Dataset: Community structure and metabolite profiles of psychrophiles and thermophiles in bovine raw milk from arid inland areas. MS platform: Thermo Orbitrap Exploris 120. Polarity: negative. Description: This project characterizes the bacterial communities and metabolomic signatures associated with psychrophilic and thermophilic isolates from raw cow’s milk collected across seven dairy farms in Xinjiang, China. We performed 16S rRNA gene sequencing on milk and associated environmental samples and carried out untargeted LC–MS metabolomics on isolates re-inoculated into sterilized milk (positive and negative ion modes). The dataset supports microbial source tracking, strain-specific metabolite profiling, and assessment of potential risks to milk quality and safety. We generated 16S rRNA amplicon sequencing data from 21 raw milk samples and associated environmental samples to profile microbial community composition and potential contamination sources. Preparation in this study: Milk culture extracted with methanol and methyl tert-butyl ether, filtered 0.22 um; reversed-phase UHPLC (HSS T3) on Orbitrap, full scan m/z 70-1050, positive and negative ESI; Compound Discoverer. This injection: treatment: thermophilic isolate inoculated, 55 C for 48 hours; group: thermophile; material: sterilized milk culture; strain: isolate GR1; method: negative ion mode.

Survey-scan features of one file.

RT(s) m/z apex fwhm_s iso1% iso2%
284 351.1349 1.7e4 2 - -
284 433.0941 1.7e4 2 - -
284 126.0312 1.4e4 33 - -
284 369.0573 1.2e4 2 - -
284 105.0197 1.6e4 15 - -
284 353.0142 1.5e4 20 - -
284 412.1146 1.5e4 3 - -
284 310.1052 9.6e4 2 14 -
284 306.9987 2.7e4 21 - -
284 467.1725 1.5e4 4 - -
284 201.1136 1.4e4 15 - -
284 491.1226 1.3e4 3 - -
284 545.0651 2.6e4 9 - -
285 343.2495 1.1e5 3 18 -
285 501.1847 1.9e4 2 - -
285 275.0316 1.4e4 2 - -
285 229.1814 1.4e4 3 - -
285 805.2253 1.3e4 2 - -
285 705.2996 8.5e4 2 48 -
285 431.9780 4.4e4 20 - -
285 327.1644 2.7e4 8 - -
285 352.9573 1.2e4 12 - -
286 257.0775 3.1e4 24 - -
286 235.9541 2.3e4 26 - -
286 508.9555 1.6e4 8 - -
286 274.9700 1.2e4 4 - -
286 194.8945 3.3e4 37 - -
286 246.8870 3.3e4 50 - -
286 173.0362 1.5e4 22 - -
286 129.0561 1.1e5 32 - -
286 310.9896 4.5e4 20 - -
286 532.3274 1.8e4 3 - -
286 123.9024 8.7e4 29 - -
286 118.9272 7.6e4 24 - -
286 267.0736 3.0e4 2 - -
286 206.1554 2.1e4 3 - -
286 193.9114 1.6e4 42 - -
286 209.9347 1.3e4 3 - -
287 295.1559 2.4e4 2 - -
287 354.9579 1.7e4 9 - -
287 442.1961 1.4e4 3 - -
287 238.0726 2.2e4 3 - -
287 215.0333 1.4e4 11 - -
287 309.9925 1.0e5 22 - -
287 221.0320 5.3e4 2 - -
287 164.9276 2.1e4 41 - -
287 543.0154 2.1e4 3 - -
287 271.1922 2.0e4 7 - -
287 351.9581 1.6e4 12 - -
287 386.9425 1.3e4 3 - -
288 277.1452 1.4e5 2 17 -
288 443.0893 3.7e4 2 - -
288 377.0706 2.2e4 2 - -
288 337.7973 1.4e4 29 - -
288 256.0734 1.4e5 25 - -
288 387.9793 3.8e4 19 23 -
288 283.1018 2.4e4 2 - -
288 325.1487 1.5e4 6 - -
288 191.9468 1.4e4 31 - -
288 307.1924 1.4e4 5 - -
288 506.0858 1.3e4 3 - -
288 339.7968 1.3e4 4 - -
288 751.0479 1.3e4 1 - -
288 178.9034 1.2e4 6 - -
289 430.9775 1.2e5 23 - -
289 257.0699 1.2e5 27 - -
289 239.0679 1.1e5 3 13 -
289 651.1231 7.5e4 2 27 -
289 333.0232 3.6e4 18 - -
289 497.0755 2.3e4 5 - -
289 281.1764 1.2e4 4 - -
289 351.2183 3.7e4 3 32 -
289 245.0443 3.1e4 9 - -
289 131.0353 2.9e4 52 - -
289 481.1089 1.5e4 3 - -
289 142.9990 1.5e4 15 - -
289 426.9685 1.4e4 2 - -
289 118.9271 7.5e4 1 - -
289 383.0091 1.6e4 32 - -
289 529.1270 1.4e4 4 - -
289 213.1500 1.3e4 25 - -
289 429.9812 2.8e4 21 - -
289 349.0031 1.9e4 2 - -
289 286.9767 1.7e4 3 - -
289 595.3733 1.5e4 4 - -
289 163.0617 1.3e4 2 - -
289 247.0412 1.3e4 9 - -
290 123.0091 1.3e4 9 - -
290 453.1930 2.0e4 3 - -
290 353.0001 2.1e4 14 - -
290 126.0312 1.5e4 13 - -
290 143.0717 1.3e4 30 - -
291 194.9155 3.2e4 25 - -
291 390.2142 1.4e4 3 - -
291 212.1044 1.4e4 21 - -
291 539.1465 8.9e4 2 33 15
291 427.1439 2.9e4 3 - -
291 363.1950 1.5e4 5 - -
291 194.9107 7.7e4 1 - -
291 287.2236 3.8e4 2 - -
291 173.0498 2.7e4 2 - -
291 397.1330 2.7e4 2 - -
291 437.1979 1.4e4 2 - -
291 141.9217 1.2e4 5 - -
291 285.2078 6.2e4 4 - -
291 338.7960 1.7e4 22 - -
291 237.8716 1.6e4 15 - -
291 513.1567 1.5e4 2 - -
292 497.0913 5.4e4 2 34 -
292 559.1628 4.2e4 2 38 -
292 271.0619 3.0e4 2 - -
292 474.0399 1.4e4 5 - -
292 197.0221 1.4e4 5 - -
292 197.9034 2.5e4 43 - -
292 305.1764 1.6e4 2 - -
292 215.1658 1.6e4 4 - -
292 274.9696 1.5e4 8 - -
292 313.2393 1.5e5 5 23 -
292 287.1224 3.7e4 3 - -
292 286.2112 1.3e4 4 - -
292 372.9020 1.2e4 10 - -
293 444.9742 3.1e4 2 - -
293 194.9246 1.3e4 17 - -
293 173.0557 1.3e4 5 - -
293 373.0080 1.3e4 10 - -
293 227.1657 1.2e4 9 - -
293 283.0687 1.5e5 2 14 10
293 905.4940 3.5e4 2 55 50
293 869.5155 2.7e4 2 46 -
293 282.1176 2.2e4 2 - -
293 223.1344 1.9e4 4 - -
293 451.1773 2.1e4 4 - -
293 241.1451 1.5e4 6 - -
294 457.1879 1.3e4 14 - -
294 417.3230 8.8e4 2 30 -
294 274.8908 1.7e4 25 - -
294 156.0670 1.4e4 24 - -
294 341.1797 3.8e4 8 - -
294 327.1644 2.5e4 4 - -
294 348.9717 1.9e4 33 - -
294 651.1232 1.2e4 4 - -
295 177.0560 4.5e4 3 - -
295 268.8690 1.4e4 7 - -
295 474.9679 1.1e5 2 - -
295 331.1052 3.6e4 2 - -
295 715.1357 6.0e4 2 26 -
295 202.0513 3.4e4 2 - -
295 194.9180 3.0e4 25 - -
295 423.2167 1.5e4 3 - -
295 230.9094 1.4e4 20 - -
295 399.2760 1.2e4 2 - -
295 815.0614 1.2e4 2 - -
296 213.0959 8.2e4 2 - -
296 249.1502 1.8e4 2 - -
296 659.3559 1.7e4 2 - -
296 208.0548 1.3e4 24 - -
296 140.0357 1.2e4 12 - -
296 791.3369 7.5e4 2 36 -
296 326.1441 1.6e4 2 - -
296 374.2554 2.7e4 6 - -
297 277.1451 6.6e4 2 18 -
297 309.2079 6.0e4 4 34 -
297 476.1214 1.3e4 2 - -
297 413.1249 3.2e4 4 - -
297 582.3192 1.9e4 4 - -
297 394.2641 1.3e4 3 - -
297 226.0655 1.2e4 4 - -
297 546.3422 5.5e4 3 30 -
297 645.3406 4.1e4 3 36 33
297 375.0217 2.8e4 2 - -
297 339.0404 2.9e4 2 - -
297 212.0569 2.3e4 2 - -
297 339.1641 1.7e4 4 - -
297 664.2792 1.4e4 4 - -
297 102.9340 1.3e4 13 - -
298 129.0560 1.0e5 17 - -
298 545.1215 3.0e4 2 - -
298 593.1399 2.5e4 2 - -
298 592.3481 2.3e4 4 - -
298 537.1779 1.9e4 2 - -
298 609.3886 1.6e4 4 - -
298 197.9102 1.4e4 34 - -
298 165.0562 3.9e4 3 - -
298 570.0985 2.2e4 2 - -
298 180.0307 1.6e4 4 - -
298 236.1058 1.3e4 4 - -
298 507.1028 7.1e4 3 - -
298 607.0278 4.1e4 2 34 -
299 314.9396 9.3e4 2 16 78
299 623.2411 3.0e4 2 40 -
299 318.9335 2.5e4 2 - -
299 239.9133 2.1e4 39 - -
299 212.1042 1.4e4 7 - -
299 453.1930 4.2e4 3 31 -
299 297.1172 1.6e4 2 - -
299 741.1777 1.2e4 2 - -
299 439.2135 1.3e5 5 - -
299 118.9272 7.3e4 5 - -
299 251.1659 2.8e4 4 - -
300 101.0247 8.9e4 66 - -
300 333.2079 1.3e4 4 - -
300 453.2292 4.6e4 2 26 -
300 334.7983 1.5e4 8 - -
300 542.2996 1.9e4 3 - -
300 178.9033 1.5e4 12 - -
300 440.2170 3.6e4 4 - -
301 297.1631 3.3e4 2 - -
301 386.9229 2.7e4 2 - -
301 267.1607 1.4e4 3 - -
301 274.9696 1.3e4 2 - -
301 471.0402 9.8e4 2 22 -
301 388.9197 4.4e4 2 - -
301 270.8894 3.0e4 13 - -
301 390.9165 2.3e4 2 - -
301 402.9296 1.3e4 23 - -
302 715.1354 1.8e4 4 - -
302 170.0180 1.6e4 20 - -
302 152.0357 1.1e5 4 - -
302 779.1481 4.6e4 2 - -
302 411.1488 3.6e4 2 - -
302 469.3659 1.6e4 1 - -
302 451.1771 1.6e4 3 - -
302 315.2550 1.5e4 9 - -
302 450.9961 1.3e4 5 - -
302 183.1031 1.3e4 11 - -
303 350.8974 9.0e4 2 17 64
303 348.9003 8.0e4 2 16 -
303 297.2078 3.5e4 4 - -
303 421.1666 2.5e4 4 - -
303 118.9272 7.7e4 4 - -
303 293.2129 7.6e4 3 20 -
303 494.9705 2.8e4 2 - -
303 176.8953 3.9e4 63 - -
303 394.8684 2.6e4 31 - -
303 957.5074 1.6e4 2 - -
303 372.8091 1.4e4 18 - -
303 291.1609 2.3e4 6 - -
303 673.4830 1.4e4 3 - -
305 382.1334 5.4e4 2 30 -
305 315.0408 3.6e4 2 - -
305 363.0518 3.5e4 2 - -
305 341.1798 3.0e4 5 - -
305 180.9897 1.6e4 11 - -
305 257.0350 3.1e4 2 - -
305 355.1953 2.7e4 10 - -
305 607.0281 1.4e4 2 - -
305 337.7970 1.3e4 6 - -
305 105.0197 1.3e4 8 - -
305 277.1451 1.9e5 3 17 -
305 249.1501 1.3e5 2 20 -
305 657.1524 3.5e4 2 - -
305 173.0822 1.8e4 12 - -
305 573.3602 1.6e4 13 - -
305 155.9943 1.6e4 10 - -
305 141.0197 1.5e4 26 - -
305 154.9660 1.3e4 11 - -
305 377.0708 1.3e4 2 - -
305 174.8874 1.2e4 12 - -
306 309.2079 1.2e5 3 21 -
306 263.1659 7.7e4 2 20 -
306 609.1348 4.6e4 2 28 -
306 709.0601 1.7e4 2 - -
306 211.0988 1.6e4 8 - -
306 110.0251 1.3e4 16 - -
306 531.2642 1.4e4 2 - -
306 241.0335 1.4e4 21 - -
306 387.9704 1.2e4 8 - -
306 130.9839 1.2e4 4 - -
306 431.3387 1.6e5 3 26 -
306 171.0667 2.0e4 25 - -
306 316.7798 1.7e4 2 - -
306 877.3738 6.3e4 2 44 20
306 320.0169 1.3e4 1 - -
306 443.2085 1.3e4 3 - -
307 288.0674 1.7e4 2 - -
307 196.8857 1.5e4 7 - -
307 146.9662 1.3e4 20 - -
307 606.3643 3.1e4 4 - -
307 560.3580 6.3e4 4 40 -
307 347.9903 3.2e4 3 - -
307 298.8804 2.4e4 11 - -
307 164.0357 1.5e4 38 - -
308 843.1604 3.3e4 3 - -
308 478.9594 2.3e4 3 - -
308 634.1110 1.8e4 1 - -
308 235.0980 1.2e4 1 - -
308 571.1148 5.6e4 3 24 -
308 671.0417 4.0e4 2 34 -
308 598.3329 1.4e4 2 - -
308 183.9892 1.3e4 27 - -
308 596.3354 3.1e4 4 - -
308 678.2948 2.4e4 4 - -
308 198.9888 1.7e4 11 - -
308 544.1038 1.3e4 4 - -
308 607.3667 1.3e4 4 - -
308 358.2241 3.6e4 3 - -
308 338.7957 1.6e4 12 - -
309 333.2078 2.8e4 3 - -
309 196.1428 2.3e4 3 - -
309 451.1772 2.0e4 1 - -
309 277.1814 1.3e4 2 - -
309 126.0312 1.3e4 14 - -
309 116.9238 2.1e4 14 - -
309 183.0052 1.8e4 16 - -
309 423.1821 2.4e4 4 - -
309 353.1798 1.7e4 9 - -
309 413.1976 1.5e4 3 - -
309 327.2548 1.3e4 5 - -
309 185.0095 1.2e4 22 - -
310 195.1395 1.6e5 3 - -
310 118.9272 8.0e4 3 - -
310 259.1669 4.7e4 3 - -
310 123.0091 1.4e4 6 - -
310 317.1401 4.5e4 2 - -
310 183.1031 1.5e4 8 - -
310 278.9815 1.3e4 3 - -
310 369.1819 2.6e4 4 - -
310 635.4184 2.0e4 13 - -
310 459.1533 1.9e4 4 - -
310 260.9971 1.7e4 4 - -
310 168.1397 1.6e4 2 - -
310 230.9866 1.5e4 4 - -
310 125.0360 1.2e4 4 - -
311 111.0203 6.8e4 95 - -
311 757.1823 2.1e4 2 - -
311 497.0289 2.1e4 9 - -
311 255.9686 2.0e4 18 - -
311 127.8977 1.9e4 19 - -
311 271.1205 1.5e4 11 - -
311 347.2000 2.3e5 3 21 32
311 379.2109 1.0e5 2 19 -
311 374.2193 4.8e4 3 - -
311 325.2027 3.5e4 3 - -
311 223.0288 2.6e4 3 - -
311 409.1541 2.4e4 3 - -
311 278.2213 1.9e4 29 - -
311 187.1091 1.8e4 4 - -
311 147.0303 1.6e4 6 - -
311 114.9367 1.4e4 11 - -
311 163.8407 1.4e4 10 - -
311 399.2763 1.3e4 6 - -
311 458.0257 1.3e4 5 - -
311 184.9730 1.3e4 4 - -
311 425.1977 1.8e5 3 26 6
311 129.0560 9.4e4 4 - -
311 556.3154 5.4e4 3 44 -
311 441.1799 4.1e4 2 - -
311 283.1379 2.1e4 3 - -
311 451.1415 1.9e4 2 - -
311 301.2392 1.7e4 8 - -
311 457.1879 1.7e4 12 - -
311 534.1388 1.7e4 3 - -
311 198.9546 1.6e4 25 - -
311 141.0197 1.5e4 5 - -
311 139.0040 1.5e4 30 - -
311 476.0367 1.4e4 8 - -
311 658.0137 1.4e4 2 - -
312 558.3310 8.9e4 2 24 -
312 118.9271 8.0e4 2 - -
312 604.3370 6.5e4 2 34 -
312 676.2675 3.7e4 2 54 -
312 374.2555 3.6e4 3 36 -
312 554.9985 3.5e4 25 44 -
312 594.3082 3.1e4 3 - -
312 385.1332 3.0e4 2 - -
312 181.0147 2.8e4 58 - -
312 194.9163 2.4e4 8 - -
312 453.1750 2.0e4 2 - -
312 182.9938 1.9e4 18 - -
312 321.1845 1.9e4 2 - -
312 272.8743 1.6e4 5 - -
312 180.0305 1.5e4 2 - -
312 177.9035 5.7e4 80 - -
312 721.1647 5.5e4 2 - -
312 343.2493 4.9e4 3 - -
312 533.0061 3.3e4 8 34 -
312 500.0573 2.4e4 5 - -
312 327.0914 2.0e4 1 - -
312 264.9450 1.7e4 12 - -
312 821.0904 1.7e4 3 - -
312 215.0333 1.6e4 19 - -
312 212.0567 1.6e4 4 - -
312 382.9887 1.5e4 7 - -
312 158.0098 1.4e4 16 - -
312 227.1657 1.4e4 2 - -
312 329.1532 1.3e4 3 - -
312 315.8946 8.1e4 49 - -
312 241.1814 1.8e4 9 - -
312 193.0511 1.6e4 18 - -
312 198.9888 1.6e4 10 - -
312 673.1473 6.6e4 2 30 -
312 397.2027 4.0e4 3 - -
312 544.9680 3.5e4 2 - -
312 773.0720 3.0e4 2 - -
312 527.3393 1.7e4 2 - -
312 236.9796 1.6e4 4 - -
312 483.0680 1.6e4 28 - -
312 397.3692 1.4e4 4 - -
313 164.0357 1.7e4 3 - -
313 166.9989 1.6e4 33 - -
